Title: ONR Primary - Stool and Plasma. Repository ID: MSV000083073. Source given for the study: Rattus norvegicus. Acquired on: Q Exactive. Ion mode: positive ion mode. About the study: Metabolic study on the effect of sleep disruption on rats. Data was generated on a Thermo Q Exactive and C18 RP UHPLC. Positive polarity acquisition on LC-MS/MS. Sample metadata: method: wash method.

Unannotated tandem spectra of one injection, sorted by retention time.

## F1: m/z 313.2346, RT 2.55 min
++++ (>70%):
313.2352
+ (<10%):
57.0706, 58.0661, 60.0816, 85.1020, 95.0864, 101.9582, 268.2645, 296.3313

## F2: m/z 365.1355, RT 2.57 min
++++ (>70%):
365.1369
+++ (30-70%):
69.0455
+ (<10%):
219.0023, 311.6657

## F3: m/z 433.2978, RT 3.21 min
++++ (>70%):
229.0013
+++ (30-70%):
213.0066, 214.9852, 247.0118, 433.2983
++ (10-30%):
197.0119, 232.9962, 248.9916, 267.0896, 281.1041, 283.0851, 297.1003, 299.0792
+ (<10%):
62.8987, 76.0342, 103.1177, 198.9913, 230.9812, 231.0187, 379.8601

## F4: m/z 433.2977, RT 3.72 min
++++ (>70%):
229.0017
+++ (30-70%):
214.9860, 247.0117, 433.2976
++ (10-30%):
197.0115, 213.0064, 232.9958, 248.9914, 267.0895, 283.0851
+ (<10%):
103.8927, 198.0118, 198.9904, 230.9803, 231.0168, 281.1064, 297.1012, 299.0785

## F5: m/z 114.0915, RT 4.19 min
++++ (>70%):
114.0917
++ (10-30%):
86.0608, 91.0579
+ (<10%):
69.0343, 73.0475

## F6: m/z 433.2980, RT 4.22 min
++++ (>70%):
229.0014
+++ (30-70%):
214.9859, 247.0124, 433.2975
++ (10-30%):
197.0118, 198.9901, 213.0061, 230.9810, 232.9965, 248.9922, 267.0893, 281.1076, 283.0844
+ (<10%):
230.0027, 273.1490

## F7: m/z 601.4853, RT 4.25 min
++++ (>70%):
229.0014
+++ (30-70%):
213.0060, 214.9854, 247.0123
++ (10-30%):
197.0116, 198.9912, 232.9971, 248.9905, 601.4824
+ (<10%):
56.9056, 93.9719, 123.1061, 156.8923, 230.0016, 230.9804, 267.0909, 281.1068, 286.2812, 289.0795, 297.1000, 299.0815, 480.2124

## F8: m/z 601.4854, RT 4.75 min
++++ (>70%):
229.0014
+++ (30-70%):
214.9860, 247.0126
++ (10-30%):
197.0114, 198.9913, 213.0066, 230.0007, 230.9798, 232.9964, 248.9917, 281.1064, 601.4868
+ (<10%):
114.9482, 224.8457, 248.0115, 267.0907, 283.0881, 305.9841, 319.9432, 497.1290, 567.5963, 571.8898

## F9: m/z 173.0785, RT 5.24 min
++++ (>70%):
173.0784
+++ (30-70%):
150.9753
++ (10-30%):
148.9771
+ (<10%):
64.9040, 137.8292

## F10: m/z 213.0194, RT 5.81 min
++++ (>70%):
162.9928
+++ (30-70%):
213.0197
++ (10-30%):
148.9772
+ (<10%):
145.0428, 186.0090, 191.0239

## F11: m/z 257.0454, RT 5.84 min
++++ (>70%):
162.9928, 257.0450
+++ (30-70%):
193.0038
++ (10-30%):
193.0219, 207.0011, 213.0196
+ (<10%):
148.9772, 150.9754, 164.9910, 174.9927, 186.0091, 189.0086, 206.0181, 207.0192, 225.0196

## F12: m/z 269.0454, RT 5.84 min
++++ (>70%):
219.0190, 269.0453
+++ (30-70%):
148.9772
++ (10-30%):
162.9926
+ (<10%):
121.9664, 164.9910, 177.0091, 191.0241, 201.0079, 204.0192, 205.0025, 220.0207, 228.0321, 242.0347, 247.0500

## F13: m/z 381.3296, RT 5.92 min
++++ (>70%):
381.3300
++ (10-30%):
129.0479, 145.0428
+ (<10%):
68.9152, 80.9146, 80.9485, 363.3198, 375.9847

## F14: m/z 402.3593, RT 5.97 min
++++ (>70%):
283.2631
++ (10-30%):
284.2682, 402.3569
+ (<10%):
56.9197, 80.9485, 182.0946, 263.7903, 313.2362

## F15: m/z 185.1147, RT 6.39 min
++++ (>70%):
185.1148
+++ (30-70%):
84.9603
++ (10-30%):
102.9706, 162.0069
+ (<10%):
56.9655, 64.9313, 113.9639, 116.9722, 117.9798, 120.9810, 131.9746, 132.9668, 134.0125, 143.9963, 161.9083, 162.9076, 162.9926, 180.0182

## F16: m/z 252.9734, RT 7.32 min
++++ (>70%):
208.9838
+++ (30-70%):
252.9738
++ (10-30%):
207.9836
+ (<10%):
101.0522

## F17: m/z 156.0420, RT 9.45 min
++++ (>70%):
113.9639, 156.0421
+++ (30-70%):
72.9378, 131.9743
++ (10-30%):
74.0971, 90.9482, 115.9639, 130.0629
+ (<10%):
53.9398, 55.9351, 73.9383, 108.9588, 114.9656, 126.9555, 132.9581, 132.9748, 133.9501, 133.9746, 144.9657, 150.9689, 151.9601

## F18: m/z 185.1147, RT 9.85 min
++++ (>70%):
185.1150
++ (10-30%):
84.9603
+ (<10%):
53.9399, 56.9655, 59.8975, 131.9746, 149.0407, 153.1432, 161.9079

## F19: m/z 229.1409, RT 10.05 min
++++ (>70%):
229.1409
+ (<10%):
69.9314, 72.9995, 84.9602, 105.9701, 141.1867, 159.8348, 211.2267

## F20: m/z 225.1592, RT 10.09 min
++++ (>70%):
185.1146, 225.1597
+++ (30-70%):
69.0455
++ (10-30%):
113.9642
+ (<10%):
70.9589, 93.0902, 116.9292

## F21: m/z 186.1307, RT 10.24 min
++++ (>70%):
163.1148
+++ (30-70%):
79.0216, 93.0371, 95.0163
++ (10-30%):
61.0112, 75.0267, 107.0526, 145.1043
+ (<10%):
62.9904, 77.0060, 81.0008, 83.0861, 96.9956, 102.0373, 121.0681, 164.1175, 181.1252, 186.1325

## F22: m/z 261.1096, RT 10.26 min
++++ (>70%):
261.1089
+++ (30-70%):
171.0136
++ (10-30%):
239.1133
+ (<10%):
50.0026, 60.0604, 61.9234, 82.9471

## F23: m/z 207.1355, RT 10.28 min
++++ (>70%):
207.1359
+++ (30-70%):
115.9644
++ (10-30%):
133.9748
+ (<10%):
84.9604, 95.9035, 107.0849, 111.9704, 114.0653, 114.9333, 148.0866, 149.0590, 165.1133, 178.0286

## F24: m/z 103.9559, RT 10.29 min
++++ (>70%):
62.9298
++ (10-30%):
97.0080

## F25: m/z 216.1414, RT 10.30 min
++++ (>70%):
216.1415
++ (10-30%):
92.0530, 176.1462
+ (<10%):
74.0309, 123.0241, 126.9505, 133.0650, 151.9373, 157.0257

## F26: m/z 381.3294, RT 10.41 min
++++ (>70%):
381.3300
++ (10-30%):
129.0482, 145.0431
+ (<10%):
72.0564, 85.9777, 102.1303, 111.0445, 128.0253, 284.1750, 365.7567

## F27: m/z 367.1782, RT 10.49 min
++++ (>70%):
214.9858, 248.9910
+++ (30-70%):
230.9804, 232.9962, 234.9756
++ (10-30%):
200.9704, 216.9644, 218.9800, 232.9593, 250.9702, 285.0648
+ (<10%):
118.8547, 198.9906, 215.9850, 231.0011, 233.9973, 235.9786, 267.0523, 275.1992, 299.0798, 303.0735, 367.1745

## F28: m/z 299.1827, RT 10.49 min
++++ (>70%):
299.1828
+ (<10%):
57.0708, 88.8996, 107.0860, 199.9200, 253.1763, 282.2794

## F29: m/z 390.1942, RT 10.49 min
++++ (>70%):
214.9857
+++ (30-70%):
232.9963, 248.9908, 283.0846
++ (10-30%):
198.9909, 230.9799, 299.0790, 367.1794
+ (<10%):
53.0686, 57.0706, 317.0859, 390.1942

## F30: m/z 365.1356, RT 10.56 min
++++ (>70%):
365.1361
++ (10-30%):
69.0454
+ (<10%):
57.0706, 138.0545

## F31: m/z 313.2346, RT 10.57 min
++++ (>70%):
313.2348
+ (<10%):
69.0703, 85.1013, 109.0410

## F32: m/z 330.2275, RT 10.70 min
++++ (>70%):
171.0139
+++ (30-70%):
239.1129
++ (10-30%):
153.0030, 155.0190, 307.2115
+ (<10%):
172.0138, 221.1027, 223.1182

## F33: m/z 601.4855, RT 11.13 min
++++ (>70%):
229.0013
+++ (30-70%):
213.0067, 214.9858, 247.0116
++ (10-30%):
197.0116, 232.9964, 248.9913, 281.1046, 601.4827
+ (<10%):
198.9909, 230.0018, 230.9815, 267.0912, 283.0850

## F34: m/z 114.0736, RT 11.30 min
++++ (>70%):
91.0579
++ (10-30%):
73.0475
+ (<10%):
86.0606, 93.0371

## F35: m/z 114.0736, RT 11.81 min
++++ (>70%):
91.0579
++ (10-30%):
73.0475
+ (<10%):
86.0606

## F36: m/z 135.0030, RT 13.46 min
++++ (>70%):
64.9280, 123.9646
+ (<10%):
105.9541, 124.9684

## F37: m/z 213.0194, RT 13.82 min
++++ (>70%):
162.9927
+++ (30-70%):
213.0196
++ (10-30%):
148.9772
+ (<10%):
145.0428, 186.0086, 191.0237

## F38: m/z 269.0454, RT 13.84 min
++++ (>70%):
219.0190, 269.0453
+++ (30-70%):
148.9772
++ (10-30%):
162.9927
+ (<10%):
121.9662, 132.9871, 164.9906, 177.0089, 191.0239, 201.0083, 204.0189, 205.0026, 247.0493

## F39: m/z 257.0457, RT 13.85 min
++++ (>70%):
162.9927, 257.0453
+++ (30-70%):
193.0032
++ (10-30%):
148.9771, 150.9754, 193.0222, 206.0178, 207.0012, 207.0189, 213.0196
+ (<10%):
62.9298, 120.9875, 140.0680, 164.9908, 171.9925, 189.0073, 198.1015, 207.0366, 216.0187, 225.0190

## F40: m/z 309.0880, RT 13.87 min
++++ (>70%):
268.0618
++ (10-30%):
227.0354, 228.0193, 229.0146, 309.0886
+ (<10%):
121.9664, 186.9930, 204.0192, 210.0088, 251.0354, 269.0659

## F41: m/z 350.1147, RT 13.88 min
++++ (>70%):
268.0618
+++ (30-70%):
309.0884
+ (<10%):
227.0349, 228.0197, 229.0150, 269.0647

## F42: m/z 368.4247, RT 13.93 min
++++ (>70%):
368.4249
++ (10-30%):
324.3267
+ (<10%):
60.0815, 96.9227, 162.8931, 250.0643, 325.1249

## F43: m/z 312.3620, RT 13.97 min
++++ (>70%):
312.3616
+++ (30-70%):
230.1397
++ (10-30%):
60.0816
+ (<10%):
64.0301, 189.1154, 231.1430

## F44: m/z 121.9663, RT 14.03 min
++++ (>70%):
72.9377
+++ (30-70%):
90.9481
++ (10-30%):
108.9585, 113.9639
+ (<10%):
55.9352, 62.9297, 70.9424, 71.9299, 99.9484, 121.9662

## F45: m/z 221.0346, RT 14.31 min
++++ (>70%):
198.0187
++ (10-30%):
84.9603, 154.0286
+ (<10%):
102.9706, 120.9812, 198.9295, 221.0348

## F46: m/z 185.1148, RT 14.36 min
++++ (>70%):
84.9603, 185.1148
+++ (30-70%):
162.0072
++ (10-30%):
102.9704
+ (<10%):
55.9834, 56.9655, 115.9640, 116.0020, 117.9594, 117.9798, 120.9651, 120.9811, 125.1341, 130.9767, 134.0126, 143.9970, 161.9079, 162.9062, 162.9928
